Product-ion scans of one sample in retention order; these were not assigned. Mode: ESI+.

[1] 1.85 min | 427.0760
strong (>30%): 261.0280 279.0385 321.0493
medium (5-30%): 170.9964 189.0067 201.0068 219.0170 237.0275 243.0171 265.0226 273.0283 291.0387 427.0749
weak (<5%): 144.9805 158.9969 177.0073 182.9962 193.0013 207.0183 231.0181 283.0333 297.0464 309.0499 321.0847 333.0491 351.0586 381.0740

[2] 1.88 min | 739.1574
strong (>30%): 277.0003 307.0112
medium (5-30%): 65.0150 192.1231 194.9216 224.8179 234.9902 275.9916 289.0009 301.3687 397.0430 430.3596 626.3712 672.5399 715.0046
weak (<5%): 66.9430 85.0941 109.8451 180.0468

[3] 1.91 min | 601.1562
strong (>30%): 409.0909
medium (5-30%): 277.0498 303.0653 337.9635 345.0761 363.0846
weak (<5%): 51.0102 283.7178

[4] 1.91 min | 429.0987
strong (>30%): 255.0450 323.0247 345.0756 363.0858 409.0915
medium (5-30%): 171.0239 191.0302 209.0390 217.0280 277.0499 297.0076 303.0657 309.0524 315.0196 343.0666 382.1235 383.0437 411.0672

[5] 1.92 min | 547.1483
strong (>30%): 319.0389 337.0492 385.0912 547.1437
medium (5-30%): 301.0285 309.0530 355.0585 367.0805 373.0713
weak (<5%): 91.9728 185.0413 199.0190 202.1506 277.3372 391.0822 512.9421 524.6815

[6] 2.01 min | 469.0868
strong (>30%): 295.0333 405.0693 423.0807 441.0914
medium (5-30%): 78.8769 130.9388 131.8269 216.1111 231.0178 249.0280 267.0394 277.0244 337.0444 337.9385 337.9765

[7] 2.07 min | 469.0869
strong (>30%): 277.0234 295.0334 405.0704 423.0805 441.0909
medium (5-30%): 189.0064 231.0163 249.0288 267.0389 313.0458 319.0345 337.8967 337.9315 345.0527 345.1806 387.0594
weak (<5%): 102.0814

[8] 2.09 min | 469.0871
strong (>30%): 295.0337 405.0695 423.0796
medium (5-30%): 176.9170 249.0283 254.0163 267.0397 277.0237 285.0493 337.9011 337.9362 338.0078 360.7236 376.6889 387.0610 426.7968 441.0930
weak (<5%): 51.0037

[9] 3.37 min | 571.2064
strong (>30%): 371.1008 571.2053
medium (5-30%): 63.9429 82.0873 118.0336 149.0785 208.8879 323.9698 337.8217 337.8625 353.0891 410.1372 497.1328 545.4814 559.6032
weak (<5%): 64.9205

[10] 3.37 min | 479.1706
strong (>30%): 261.0546 279.0651 479.1712
medium (5-30%): 243.0432 337.7946 337.8308 357.0760 405.0971
weak (<5%): 59.0475 61.9969

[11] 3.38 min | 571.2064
strong (>30%): 371.1014 571.2065
medium (5-30%): 73.9229 122.0864 201.0080 325.0917 337.7875 337.8240 337.8829 353.0922 497.1326

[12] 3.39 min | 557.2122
strong (>30%): 321.0852
medium (5-30%): 201.0065 219.0172 237.0279 293.0908 311.1005 337.8164 339.0963
weak (<5%): 175.8432 247.0115 265.0230 337.7780 337.8746 359.1005 363.0608 433.8234 434.2675 437.1377 511.2088

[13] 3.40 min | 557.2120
strong (>30%): 321.0853
medium (5-30%): 201.0070 219.0174 237.0283 293.0905 311.1004 339.0969
weak (<5%): 182.9974 337.7463 437.1347 511.2115

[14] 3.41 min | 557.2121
strong (>30%): 321.0854
medium (5-30%): 201.0070 219.0177 237.0280 293.0901 311.1011 339.0964
weak (<5%): 182.9967 265.0243 511.2049

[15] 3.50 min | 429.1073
strong (>30%): 219.0177 237.0280 383.1006
medium (5-30%): 255.0368 257.0701 337.7792 337.8158 368.0784 429.1069
weak (<5%): 83.0023 83.9604 85.9373 161.0124 183.1533 201.0068 281.0716 317.0686 337.8722

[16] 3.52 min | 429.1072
strong (>30%): 219.0176 237.0280 383.1008
medium (5-30%): 255.0385 257.0699 337.8096 429.1075
weak (<5%): 116.9865 323.0810 330.6661 335.0821 337.8650 337.9387

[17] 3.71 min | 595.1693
strong (>30%): 431.0964 449.1080
medium (5-30%): 127.0390 287.0550 299.0544 329.0655 353.0660 383.0755 413.0870 595.1652
weak (<5%): 51.9072 106.9872 139.0391 154.0795 303.2899 311.0564 394.7344 395.0784

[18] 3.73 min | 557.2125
strong (>30%): 293.0906 321.0854 511.2058
medium (5-30%): 215.0597 233.0706 311.1020 335.1022 337.7790 339.0981 439.1277
weak (<5%): 275.0805 337.8162 351.0966 359.1026 389.1122 403.1649 457.1435 470.6686

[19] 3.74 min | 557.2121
strong (>30%): 293.0904 321.0854 511.2064
medium (5-30%): 215.0579 233.0693 275.0809 311.1010 335.1020 339.0959 359.1011 439.1268
weak (<5%): 63.0630 227.0591 351.0970 389.1120 419.1230 505.9410

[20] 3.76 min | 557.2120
strong (>30%): 293.0916 321.0852 439.1264 511.2074
medium (5-30%): 98.9154 215.0594 225.8399 233.0700 243.9644 311.1009 335.1001 339.0974
weak (<5%): 56.0343

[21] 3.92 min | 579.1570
strong (>30%): 415.1024 433.1129
medium (5-30%): 127.0391 217.0502 235.0601 247.0595 259.0624 271.0609 277.0721 283.0598 289.0713 301.0708 313.0702 319.0803 325.0701 337.0689 343.0818 355.0813 367.0815 385.0913 397.0945 411.0925 507.1131
weak (<5%): 139.0387 163.0395 253.0698 275.0540 409.0903

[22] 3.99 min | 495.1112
strong (>30%): 451.1212 495.1118
medium (5-30%): 227.0526 247.0575 271.0420 271.1330 345.1333 363.1417 409.1127
weak (<5%): 175.1127 201.0915 203.1080 227.1433 243.1382 245.1536 246.0481 255.1352 271.0999 273.1495 289.1425 299.1270 301.8963 317.1380 333.0605 347.1481 369.4251 375.0722 407.9889

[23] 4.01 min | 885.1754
strong (>30%): 279.0172 321.0281 339.0380 357.0502 367.0477 467.0650 485.0741
medium (5-30%): 147.0444 239.0224 281.0337 297.0276 299.0414 303.0172 310.3313 311.0455 335.0468 379.0351 381.0500 385.0611 397.0436 409.0583 425.0561 439.0542 457.0615 503.0895 527.0997 585.0893 603.0965

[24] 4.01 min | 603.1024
strong (>30%): 147.0441 239.0234 279.0176 281.0331 321.0278 339.0384 367.0484
medium (5-30%): 253.0389 257.0328 263.0223 295.0494 297.0288 299.0440 303.0173 316.7965 349.0388 357.0500 368.2026 379.0321 381.0477 385.0602 397.0451 399.0763 423.0750 457.1055 467.0657 485.0738
weak (<5%): 116.8986

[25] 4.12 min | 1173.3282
strong (>30%): 433.1126 449.1070 579.1711 595.1647
medium (5-30%): 136.9247 313.0707 329.0664 383.1028 397.0935 415.1006 431.0947 597.3489 651.2452 685.1616 1030.3052 1173.3285

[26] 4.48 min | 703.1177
strong (>30%): 387.0373 471.0578 489.0708 617.1174 635.1282
medium (5-30%): 345.0271 369.0300 405.0497 411.0374 411.3547 417.0510 429.0453 435.0553 473.0775 497.0771 507.0733 515.0864
weak (<5%): 52.0687 98.9427 257.0417 373.0268 377.9823 466.3295

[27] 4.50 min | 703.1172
strong (>30%): 387.0399 471.0582 489.0703 635.1280
medium (5-30%): 405.0500 417.0502 429.0517 435.0626 453.0453 515.0862 533.0978 617.1193 677.1636
weak (<5%): 57.9832 75.0628 77.9550 121.8845 327.7820 399.0394 411.0358 544.8292

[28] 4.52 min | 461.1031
strong (>30%): 121.0319 461.1025
medium (5-30%): 241.0852 277.0644 299.1269 311.0684 333.0880 334.0951 341.0771 361.0801 362.0907 379.0929 380.1006 443.0914
weak (<5%): 69.0341 90.9144 216.2559 241.1215 269.1167 295.0692 298.1221 335.1067

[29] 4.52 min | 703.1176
strong (>30%): 387.0383 471.0580 489.0703 635.1279
medium (5-30%): 212.2085 237.8536 240.0892 369.0278 386.9943 405.0464 417.0463 429.0468 435.0463 456.8667 515.0877 587.1867 617.1147

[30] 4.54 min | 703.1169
strong (>30%): 471.0590 489.0703 635.1286
medium (5-30%): 89.0778 196.8225 222.2006 268.1032 387.0369 417.0485 429.0492 435.0584 455.0611 515.0825 617.1175 690.3323
weak (<5%): 57.0505 69.8885 275.9134

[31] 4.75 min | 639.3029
strong (>30%): 164.0707 263.1027 307.1294 402.2029 426.1633 547.2547 591.2828 609.2928
medium (5-30%): 181.0963 230.0826 245.0922 248.0920 265.1189 279.1341 289.0841 289.1191 382.1754 384.1917 400.1861 440.2201 446.2276 452.1832 454.1970 470.1927 472.2063 545.2784 573.2739 621.2853

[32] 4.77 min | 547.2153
strong (>30%): 114.1279 547.2148
medium (5-30%): 341.1004 407.1090
weak (<5%): 311.0906 323.0906 337.8025 337.8422 365.1024 520.5044 523.9512 529.1323

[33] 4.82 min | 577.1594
strong (>30%): 387.1106 405.1212 417.1218 431.0981 435.1322 445.1158
medium (5-30%): 369.1030 385.0909 399.1118 413.0874 415.1049 427.1059 433.1212 473.1454 483.1325 513.1436 531.1523 577.1562
weak (<5%): 174.9115 304.9803 306.9846 424.6526 441.1055 501.1431

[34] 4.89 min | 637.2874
strong (>30%): 261.0868 331.0922 398.1707 468.1763
medium (5-30%): 164.0705 305.1132 313.0799 337.7587 452.1792 470.1885 482.1937 500.2024 589.2645 619.2781 637.2923
weak (<5%): 127.9639 133.9039 181.0960 333.1080 337.7954 389.1508

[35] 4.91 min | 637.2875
strong (>30%): 261.0868 331.0922 398.1711 468.1767
medium (5-30%): 313.0809 452.1827 482.1917 619.2767 637.2955
weak (<5%): 305.1125 589.2645

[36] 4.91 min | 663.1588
strong (>30%): 313.0703
medium (5-30%): 283.0592 295.0604 337.0707 379.0802 439.1016 457.1127 501.1030 519.1136 663.1530
weak (<5%): 103.0397 269.1206 275.2900 278.2360 598.0526

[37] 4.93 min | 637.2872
strong (>30%): 261.0868 305.1117 331.0917 398.1715 452.1819 468.1765 589.2666
medium (5-30%): 164.0706 181.0969 183.0895 183.8995 301.1187 307.1300 313.0821 326.7528 328.7976 341.1096 426.2012 444.2124 450.1638 470.1924 475.2738 482.1911 528.5321 571.2524 607.2732 619.2751 637.2888

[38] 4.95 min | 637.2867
strong (>30%): 164.0705 305.1130 426.2048 452.1815 470.1920 589.2655
medium (5-30%): 181.0972 191.0813 248.0912 261.0867 263.1026 287.1023 289.0819 301.1175 307.1291 313.0818 331.0922 333.1075 398.1690 434.1703 438.2021 444.2127 450.1609 468.1743 482.1927 571.2520 607.2766 619.2746

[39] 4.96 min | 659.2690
strong (>30%): 448.1458 492.1737 629.2584 659.2684
medium (5-30%): 363.1212 466.1957 490.1595 491.1656 492.1048 611.2435
weak (<5%): 57.0034 78.8857 80.0014 128.0342 271.1000 319.2232 395.1124

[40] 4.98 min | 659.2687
strong (>30%): 448.1471 491.1683 492.1740 629.2571 659.2684
medium (5-30%): 56.9559 62.8928 83.0714 91.9693 96.1237 230.9895 420.1534 490.1591

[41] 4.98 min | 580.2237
strong (>30%): 398.0944 416.1056 434.1160
medium (5-30%): 313.0699 314.0723 344.0849 356.0848 373.0902 374.0950 380.0840 397.0912 415.1023 433.1125 440.1053 458.1173 500.1250 518.1368 562.1241
weak (<5%): 271.0601 284.0635 299.0565 300.0575 312.0591 343.0799 355.0816 412.1138 544.1160

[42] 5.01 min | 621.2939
strong (>30%): 164.0705 289.1176 331.1284 452.1798 454.1969 573.2697 591.2805
medium (5-30%): 122.0602 245.0919 271.1088 291.1339 315.0967 408.1506 410.2074 422.2112 426.2022 428.2184 434.1721 436.1879 545.2748
weak (<5%): 138.0904 181.0978 256.0965 265.9530 271.0723 319.0797 382.1772 408.2005

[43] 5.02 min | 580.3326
strong (>30%): 332.2790 374.0950 398.0948 416.1055 433.1123 434.1155 580.3298
medium (5-30%): 296.2584 313.0709 314.0758 314.2686 343.0809 344.0863 355.0825 356.0851 373.0922 397.0935 415.1012 440.1070 500.1273 518.1357 536.3414 544.1210 562.1322
weak (<5%): 85.0290 127.0397 374.2897 380.0875

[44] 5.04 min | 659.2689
strong (>30%): 448.1478 491.1650 492.1743 659.2674
medium (5-30%): 363.1172 490.1583 629.2567
weak (<5%): 217.7894 258.9366 353.2906 362.1129 394.3339 418.1346 448.2100 474.1655 491.0950

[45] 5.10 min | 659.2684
strong (>30%): 448.1474 491.1665 492.1737 629.2557 659.2680
medium (5-30%): 363.1190 490.1580
weak (<5%): 80.9257 115.9970 210.7790 337.8430 362.1115 418.1373 420.1539 464.1844 533.4320

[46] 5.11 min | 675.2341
strong (>30%): 645.2236
medium (5-30%): 79.0455 147.1839 194.9630 264.1930 273.7501 290.7966 361.0685 465.1296 482.1588 550.3126 675.2347
weak (<5%): 240.9662 458.9415

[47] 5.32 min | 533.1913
strong (>30%): 249.0279 291.0384 367.1425 487.1849
medium (5-30%): 231.0179 267.0392 355.1430
weak (<5%): 99.9067 162.8882 175.1052 229.8782 277.0225 291.0058 324.1739 367.0557 373.1536

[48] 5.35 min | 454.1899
strong (>30%): 409.1312
medium (5-30%): 121.0319 253.1219 259.0963 282.1250 289.1059 310.1192 327.1231 345.1141
weak (<5%): 85.0288 243.1012 254.1297 267.1012 271.1328 281.1182 299.1269 328.1304 391.1195

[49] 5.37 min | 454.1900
strong (>30%): 409.1312
medium (5-30%): 121.0319 253.1220 259.0963 282.1249 289.1067 310.1195 327.1226 345.1141
weak (<5%): 243.1015 254.1298 267.1015 281.1171 299.1274 328.1306 391.1205

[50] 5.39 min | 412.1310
strong (>30%): 123.0277 283.1284 412.1329
medium (5-30%): 121.0318 122.0355 124.0310 240.1095 244.1041 252.1095 254.1262 255.1333 260.0988 268.1039 272.1351 282.1218 284.1331 285.1348 289.1073 290.1105 292.1174 300.1306 311.1229 328.1249 329.1333 330.1353 331.1410 348.1154 394.1233

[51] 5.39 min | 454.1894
strong (>30%): 409.1313
medium (5-30%): 121.0320 253.1220 259.0963 282.1250 289.1067 299.1277 310.1202 327.1232 345.1142
weak (<5%): 243.1013 254.1301 267.1023 271.1323 281.1172 328.1306 391.1205

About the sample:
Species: Podocarpus macrophyllus
Mass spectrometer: Orbitrap Fusion
Study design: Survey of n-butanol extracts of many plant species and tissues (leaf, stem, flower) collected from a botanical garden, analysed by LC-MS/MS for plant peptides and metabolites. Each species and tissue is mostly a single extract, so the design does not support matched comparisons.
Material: leaf
Setting: botanical garden, adult live plants
Dataset: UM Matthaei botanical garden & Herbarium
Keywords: Plant peptides
